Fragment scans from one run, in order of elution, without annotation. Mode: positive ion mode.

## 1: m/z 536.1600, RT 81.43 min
Mass:
299.062 476.870 415.037 281.051 149.045 417.857 359.029 167.055 344.976 320.919 223.064 451.863 221.084 503.108 358.844 302.909 239.095 434.859 322.915 341.018 433.852 476.759
Relative:
100 68 50 50 35 32 16 15 13 11 10 9 9 8 7 7 6 6 6 5 5 4

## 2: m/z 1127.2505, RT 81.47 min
Mass:
1109.518 1110.308 1042.471 1081.791 1069.515 1011.907 1040.200 1091.264 1066.054 728.937 854.711 1027.741 1092.698 646.845 704.994 886.872 1120.669 817.068 606.846 1112.642 578.065 910.254
Relative:
100 36 23 21 19 19 16 15 14 14 13 13 12 12 12 12 11 11 11 11 10 10

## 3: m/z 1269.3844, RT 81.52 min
Mass:
1252.677 1251.496 708.940 1107.258 1181.236 736.708 954.553 846.048 1253.703 709.690 1226.379 1267.834 682.831 1197.558 666.819 1233.383 1208.131 722.039 694.658 921.178 1017.011 1184.715
Relative:
100 28 19 11 9 8 8 7 7 7 7 6 6 6 6 6 6 6 5 5 5 5

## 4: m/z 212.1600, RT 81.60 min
Mass:
140.174 180.188 115.125 142.167 178.804 193.144 112.077 109.147
Relative:
100 27 13 12 10 9 5 3

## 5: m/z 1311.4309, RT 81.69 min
Mass:
1294.717 1293.805 750.988 1293.114 1090.816 1292.205 1253.801 776.003 1267.572 913.752 1308.677 939.402 619.826 1117.004 971.428 1177.505 779.041 1251.222 1077.827 1071.537 1212.332 1295.859
Relative:
100 70 33 30 16 14 13 13 12 10 9 9 8 8 8 8 7 7 6 6 6 6

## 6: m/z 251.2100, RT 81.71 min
Mass:
154.195 233.270 234.266 124.150 155.012 205.230 175.206
Relative:
100 34 19 15 7 4 3

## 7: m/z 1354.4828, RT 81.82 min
Mass:
1337.586 1338.651 1319.856 1231.782 750.989 589.630 1234.729 1297.791 522.740 1173.310 1020.884 813.665 1295.624 1218.456 1252.289 607.908 1185.723 1270.215 651.209 1300.099 1298.506 624.868
Relative:
100 43 31 28 26 21 20 19 18 18 18 18 17 16 16 16 15 14 14 13 13 13

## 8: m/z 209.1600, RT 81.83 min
Mass:
191.148 149.121 167.164 167.847 150.099
Relative:
100 64 40 6 6

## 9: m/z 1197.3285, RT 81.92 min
Mass:
1179.512 1180.504 1167.435 1151.529 1168.741 1120.672 1110.099 1137.424 1066.249 1188.010 1002.299 1161.576 1141.698 536.125 425.214 282.302 914.020 1163.074 638.712 1139.601 356.711 1085.415
Relative:
100 87 56 42 37 26 25 22 20 17 16 15 15 15 14 13 13 13 12 11 11 10

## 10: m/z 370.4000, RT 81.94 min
Mass:
353.299 329.023 285.205 311.253 312.237 310.303 195.244 335.324 295.192 298.259 296.192 355.347 282.269 294.309 325.375 342.329 309.684 189.163 220.257 314.383 288.760 353.971
Relative:
100 74 40 25 22 21 15 13 12 11 11 11 10 10 10 9 8 8 8 7 7 6

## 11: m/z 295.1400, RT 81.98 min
Mass:
239.145 251.274 141.144 249.276 259.316 193.236 154.965 197.170 194.233 97.083 149.168 222.098
Relative:
100 93 87 64 62 51 50 48 47 32 26 24

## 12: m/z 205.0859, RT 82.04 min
Mass:
148.955 188.229 121.091 135.066 146.097 131.003 158.186 136.047 97.136 159.189
Relative:
100 21 17 13 10 9 7 5 4 3

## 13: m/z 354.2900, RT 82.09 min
Mass:
103.128 175.138 337.358
Relative:
100 71 38

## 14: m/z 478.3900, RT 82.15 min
Mass:
419.853 360.839 322.915 304.905 263.901 102.128 281.911 167.993 95.085 107.967 109.101 378.854
Relative:
100 51 37 17 15 13 9 5 5 4 4 3

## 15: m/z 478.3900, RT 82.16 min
Mass:
460.484 461.438 419.484 420.270 421.429 459.690 436.430 393.331 450.681 437.361 469.803 381.184 353.046 394.273 422.338 434.674 462.498 352.233 415.492 411.960 432.480 207.226
Relative:
100 67 25 23 22 21 13 8 8 8 7 7 7 7 6 6 6 5 5 4 4 4

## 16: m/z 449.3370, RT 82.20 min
Mass:
123.117 109.101 149.025 397.841 280.244 384.778 328.723 154.174 116.102 269.047 100.130
Relative:
100 61 60 52 46 46 45 44 43 42 40

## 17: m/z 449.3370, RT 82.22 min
Mass:
432.528 391.440 407.489 433.403 364.122 403.727 392.478 361.374 393.189 377.712 406.419 319.362 203.185 351.658 333.400 387.323 308.376 323.339 359.672 350.368 259.294 200.112
Relative:
100 93 48 42 35 29 29 23 23 19 18 17 15 15 15 15 14 14 14 14 13 13

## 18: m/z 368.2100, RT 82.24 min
Mass:
132.142 350.396 351.408 284.065
Relative:
100 24 9 4

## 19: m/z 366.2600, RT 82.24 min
Mass:
154.120 348.319 284.291 268.302 281.116 95.086 226.080 333.337 123.119 222.766 223.946
Relative:
100 25 22 20 18 17 16 15 15 14 14

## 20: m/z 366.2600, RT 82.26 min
Mass:
154.194 309.154 281.218 265.318 324.294 311.003 282.280 225.128 353.083 293.366 242.155 291.262 136.145 252.298 221.130 339.227 155.951 254.210 310.335 333.153 246.148 203.219
Relative:
100 44 37 34 32 26 26 25 24 24 23 17 16 15 14 13 11 9 9 9 9 9

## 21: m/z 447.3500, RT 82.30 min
Mass:
289.186 141.155 431.280 429.482 307.310 85.120 430.440 389.301 362.318 235.281 387.445 149.109 363.208 388.459
Relative:
100 65 44 40 33 15 11 9 8 7 7 6 5 5

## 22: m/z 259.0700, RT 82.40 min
Mass:
162.213 240.291 213.270 185.957 129.083 162.915 197.147 97.932 187.205 220.002 196.172 179.101 159.185 152.861 157.192
Relative:
100 53 23 21 19 17 15 9 8 8 6 6 5 4 4

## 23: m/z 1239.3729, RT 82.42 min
Mass:
1221.721 1222.661 1181.653 1196.968 1157.433 679.186 1223.484 1197.651 1194.979 1053.649 511.408 1039.456 653.912 1179.104 1177.829 913.361 507.909 348.408 1059.321 1156.522 331.226 1107.168
Relative:
100 67 67 67 46 37 37 36 34 31 30 30 30 29 28 25 24 24 24 23 22 22

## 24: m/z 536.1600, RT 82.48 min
Mass:
299.062 476.870 415.037 281.051 149.045 417.857 167.056 359.029 344.976 320.920 223.064 451.863 221.084 503.107 358.845 434.860 341.018 239.095 322.915 302.909 476.758 433.851
Relative:
100 74 56 53 40 35 16 15 14 12 10 9 9 9 7 7 7 7 7 6 5 4

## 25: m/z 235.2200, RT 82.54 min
Mass:
118.152 178.215 217.191 193.152 218.206
Relative:
100 23 18 16 5

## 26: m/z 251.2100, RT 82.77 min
Mass:
154.153 233.281 234.271 139.184 154.822 175.176 132.048 209.261
Relative:
100 33 19 14 14 6 3 3

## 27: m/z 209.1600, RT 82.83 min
Mass:
191.151 149.109 167.102 152.165 192.184 153.163
Relative:
100 65 34 31 10 4

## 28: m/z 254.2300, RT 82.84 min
Mass:
236.281 196.246 237.215 138.167 182.219 181.217 139.121 194.182 154.158 212.146 195.204 211.253 153.151 210.229 169.059
Relative:
100 63 49 41 33 28 24 21 15 13 10 8 8 5 4

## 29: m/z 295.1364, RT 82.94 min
Mass:
223.251 239.300 154.172 262.745 161.044 155.198 171.200 184.161 186.202 201.852 225.259
Relative:
100 60 45 36 33 32 24 20 17 17 14

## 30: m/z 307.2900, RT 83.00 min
Mass:
289.323 178.163 210.255 251.242 236.194 179.112 181.208 243.231 271.290 205.227 217.246 192.096 154.185 197.055 105.121 269.001 124.138
Relative:
100 87 50 17 10 8 7 6 5 5 5 4 4 4 4 4 3

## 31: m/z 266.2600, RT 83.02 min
Mass:
209.229 167.188 194.249 166.193 248.242 154.152 169.209 195.235 153.157 167.910 209.950 206.206 126.136 155.046 191.218 207.235 170.085 193.224
Relative:
100 85 73 56 17 15 11 8 8 7 7 7 7 5 5 5 4 3

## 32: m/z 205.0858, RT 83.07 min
Mass:
163.088 149.141 187.194 164.138 188.215 147.192 177.176 148.196 122.125 175.109 50.914 145.125 105.872
Relative:
100 56 44 22 21 14 11 10 10 8 5 5 4

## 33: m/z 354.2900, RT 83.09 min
Mass:
175.185 337.390
Relative:
100 63

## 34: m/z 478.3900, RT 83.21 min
Mass:
460.493 461.562 419.335 420.199 393.095 418.298 443.393 380.454 433.449 436.096 442.283 434.482 450.487 432.453 335.308 394.140 347.380 469.517 371.435 405.303 462.510 360.957
Relative:
100 93 40 40 36 30 20 19 18 15 14 14 10 10 10 10 10 9 8 8 8 8

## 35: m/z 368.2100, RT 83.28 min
Mass:
350.424 351.324 308.266 310.157 311.196 331.799 326.975 332.675 304.887 322.396 323.401 307.111 133.072 284.243 282.352 309.306 280.163 287.054 341.387 266.225 283.316 312.267
Relative:
100 54 43 21 11 9 9 8 8 8 7 7 7 7 6 5 5 5 5 4 4 4

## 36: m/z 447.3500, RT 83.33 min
Mass:
149.023 361.024 235.141 109.101 177.162 170.140 195.928 106.909 343.014 260.726 387.674 370.367 148.832 184.987 346.283 269.895 431.346 206.779 105.109 123.059
Relative:
100 13 11 11 9 8 7 7 7 7 7 7 7 7 6 6 6 6 6 6

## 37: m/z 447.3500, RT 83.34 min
Mass:
289.185 431.256 141.154 429.421 307.273 430.478 389.386 362.164 363.179 387.413 411.307 235.245 405.453 149.066 303.340
Relative:
100 43 42 32 26 12 7 5 5 4 4 4 4 3 3

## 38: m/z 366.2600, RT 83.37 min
Mass:
349.427 306.293 324.355 307.276 194.011 310.271 209.954 151.135 305.373 281.168 277.340 322.165 261.188 198.133 209.138 139.120 190.963 283.214 323.391 97.042
Relative:
100 81 43 29 25 17 16 15 14 12 12 11 11 10 9 8 7 7 7 6

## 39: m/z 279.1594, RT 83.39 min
Mass:
205.134 149.087 205.820
Relative:
100 13 10

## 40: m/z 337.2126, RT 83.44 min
Mass:
277.266 279.229 238.189 221.251 309.348 237.210 253.038 273.286 234.270 204.194 175.835 255.106 251.200 328.402 105.080 238.798 137.113 263.297 236.036 243.215 283.320 217.147
Relative:
100 58 50 24 20 17 13 11 9 9 8 8 7 6 6 5 4 4 4 4 4 3

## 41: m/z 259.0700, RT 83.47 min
Mass:
185.045 200.145 217.161 129.159 242.240 203.050 185.922 201.111 214.138 163.172 151.197 159.174 157.178 232.128 254.106 104.096 195.148 144.162 213.235 190.179 183.216 90.007
Relative:
100 43 27 18 15 13 11 9 8 8 8 8 7 6 5 5 4 4 4 4 4 3

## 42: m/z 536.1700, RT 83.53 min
Mass:
299.062 476.871 281.051 415.037 149.045 417.858 359.029 167.056 344.977 320.920 223.064 451.863 221.084 503.108 358.845 434.860 341.018 322.916 302.909 239.095 476.759 433.851
Relative:
100 77 55 54 42 38 16 15 14 11 10 10 9 9 8 7 7 6 6 6 5 5

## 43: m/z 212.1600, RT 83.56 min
Mass:
126.101 153.203 113.112 113.957 74.086 142.156 170.851 83.118 177.092 188.948
Relative:
100 92 24 18 5 5 5 4 4 3

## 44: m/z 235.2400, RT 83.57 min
Mass:
138.164 193.097 217.216 153.135 175.126 132.177 218.165 136.182 179.222 152.184 138.996 123.119 172.214 205.206 159.149 137.061 133.167
Relative:
100 70 61 43 36 36 30 21 8 7 5 4 4 3 3 3 3

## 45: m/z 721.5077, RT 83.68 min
Mass:
703.834 661.792 595.519 704.922 702.872 636.561 184.191 580.700 679.614 649.165 597.779 635.819 660.956 637.297 662.726 644.730 663.795 677.590 493.564 534.677 604.639 686.999
Relative:
100 38 38 30 28 27 27 14 13 13 12 12 12 11 11 11 11 10 10 9 9 9

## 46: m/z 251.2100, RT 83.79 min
Mass:
154.200 234.283 139.169 191.148 138.065 195.160 154.941 140.178 208.253
Relative:
100 27 14 12 7 7 4 4 3

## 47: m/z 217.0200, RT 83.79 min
Mass:
217.018 158.948 155.070 157.935 173.081 175.985 158.012 111.044 156.102 157.097 98.975 114.091 174.150 189.092 198.185 130.908 199.099
Relative:
100 7 6 4 4 2 2 1 1 1 1 1 1 1 1 1 1

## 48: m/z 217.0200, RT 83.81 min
Mass:
157.125 158.111 156.187 176.123 200.255 155.079 188.014 115.099 180.105 215.224 114.028 148.098
Relative:
100 29 16 15 13 13 6 6 5 5 4 4

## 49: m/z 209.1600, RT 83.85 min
Mass:
191.095 149.077 167.091 192.029 109.115 163.204 164.170 150.142
Relative:
100 94 44 15 5 4 4 3

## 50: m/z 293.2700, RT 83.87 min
Mass:
236.212 164.143 138.128 124.112 153.139 221.201 178.159 250.228 98.097 276.245 140.144 141.139 139.123 193.170 179.154 181.170 233.202 176.972 140.107 113.107 204.174 154.123
Relative:
100 96 84 72 59 59 46 38 28 22 18 16 16 15 13 12 11 8 7 7 6 6

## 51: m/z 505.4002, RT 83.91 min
Mass:
487.667 488.662 497.193 445.378 447.507 283.216 421.199 463.514 420.156 469.375 389.307 446.354 386.396 398.127 363.414 470.576 417.391 423.415 364.447 493.881 431.341 415.225
Relative:
100 34 25 21 20 15 12 12 10 9 7 7 6 6 6 6 6 5 5 5 5 5

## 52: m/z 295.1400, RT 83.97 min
Mass:
277.298 278.325 181.213 253.315 279.042 239.202 142.170 211.180 156.183 168.218 141.117 107.144
Relative:
100 54 38 8 7 7 5 4 4 4 4 3

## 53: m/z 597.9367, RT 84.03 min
Mass:
580.773 579.701 581.735 538.327 537.570 552.888 513.438 589.261 539.662 385.305 563.651 454.411 535.515 522.607 386.745 409.434 466.554 564.329 439.351 465.465 382.033 509.573
Relative:
100 80 73 36 31 24 23 17 15 14 10 10 9 9 9 9 9 8 7 6 6 6

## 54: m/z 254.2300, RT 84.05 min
Mass:
197.249 178.225 152.174 140.164 195.236 212.199 198.034 183.102 209.051 123.115 111.095 208.248
Relative:
100 74 44 27 27 26 13 8 4 4 3 3

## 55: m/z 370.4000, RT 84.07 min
Mass:
312.342 329.295 311.249 227.249 285.288 195.191 314.320 313.343 286.092 271.342 175.165 362.335 196.148 281.262 249.276 368.053 236.807 254.225 268.232 263.282 326.197 127.944
Relative:
100 96 71 67 62 42 37 35 32 23 22 21 20 19 19 17 17 16 16 15 15 13

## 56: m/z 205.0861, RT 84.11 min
Mass:
163.016 149.169 163.952 146.986 125.061 84.979
Relative:
100 91 18 12 5 5

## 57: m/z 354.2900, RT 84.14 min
Mass:
103.114 175.171 337.374 118.129 175.919 296.334
Relative:
100 67 38 27 4 4

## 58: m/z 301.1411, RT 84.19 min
Mass:
179.174 243.156 241.245 284.270 245.176 255.316 299.341 250.022 173.222 171.063 227.279 226.099 166.163 126.987 224.958 99.892
Relative:
100 87 79 66 59 58 47 34 34 27 24 23 22 19 19 17

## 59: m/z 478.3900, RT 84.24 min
Mass:
419.852 360.839 322.915 304.905 263.901 281.911 167.993 418.857 102.128 437.867 109.101 95.086
Relative:
100 52 35 17 14 9 8 7 6 4 4 3

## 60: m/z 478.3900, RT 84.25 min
Mass:
461.477 418.207 419.201 393.295 420.280 421.227 450.544 394.139 434.474 442.088 462.555 406.495 415.393 335.347 391.238 442.773 396.383 351.384 198.218 360.365 179.222 469.241
Relative:
100 42 31 30 29 25 23 21 19 15 13 13 12 12 11 10 10 9 8 8 8 7

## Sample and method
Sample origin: Homo sapiens
Mass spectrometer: LTQ Orbitrap Velos
Study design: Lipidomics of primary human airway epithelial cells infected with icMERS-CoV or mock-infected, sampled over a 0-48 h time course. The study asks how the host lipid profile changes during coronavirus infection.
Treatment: icMERS-CoV infection
Method: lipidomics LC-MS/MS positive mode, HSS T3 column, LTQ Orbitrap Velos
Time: 48 h
Material: primary human airway epithelial cells
Title: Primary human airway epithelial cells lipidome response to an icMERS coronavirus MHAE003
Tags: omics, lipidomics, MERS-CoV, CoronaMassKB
